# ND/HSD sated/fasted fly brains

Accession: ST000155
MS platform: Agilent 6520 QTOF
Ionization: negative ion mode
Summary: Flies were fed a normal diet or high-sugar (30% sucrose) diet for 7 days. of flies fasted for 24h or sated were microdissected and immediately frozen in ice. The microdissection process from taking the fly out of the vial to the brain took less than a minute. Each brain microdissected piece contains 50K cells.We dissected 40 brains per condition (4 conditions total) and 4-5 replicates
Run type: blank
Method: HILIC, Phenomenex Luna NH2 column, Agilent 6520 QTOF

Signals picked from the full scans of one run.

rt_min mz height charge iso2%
27.49 759.769 1.0e3 - -
27.49 270.935 9.6e2 - -
27.49 561.811 9.3e2 - -
27.49 295.890 7.1e2 - -
27.49 585.332 6.5e2 - -
27.49 777.766 5.8e2 - -
27.50 516.816 8.9e2 - -
27.50 141.016 8.5e2 - -
27.50 320.888 7.4e2 - -
27.50 373.863 7.1e2 - -
27.52 198.951 1.0e3 - -
27.52 597.817 1.0e3 - -
27.52 864.737 8.6e2 - -
27.52 195.033 7.9e2 - -
27.52 345.014 5.9e2 - -
27.52 736.776 5.6e2 - -
27.54 332.901 8.1e2 - -
27.54 276.878 7.9e2 - -
27.54 320.885 6.6e2 - -
27.55 287.912 1.3e3 - -
27.55 431.834 1.2e3 - -
27.55 176.932 1.1e3 - -
27.55 551.817 1.1e3 - -
27.55 59.015 1.0e3 - -
27.55 256.236 1.0e3 - -
27.55 174.061 9.7e2 - -
27.55 325.185 8.0e2 - -
27.55 247.046 7.2e2 - -
27.55 494.947 6.9e2 - -
27.55 249.973 6.1e2 - -
27.55 475.300 5.9e2 - -
27.55 382.905 5.5e2 - -
27.57 171.138 1.2e3 - -
27.57 284.266 1.1e3 - -
27.57 614.781 9.4e2 - -
27.57 562.833 7.2e2 - -
27.57 192.070 7.0e2 - -
27.57 716.757 6.9e2 - -
27.57 484.878 6.8e2 - -
27.57 289.907 6.5e2 - -
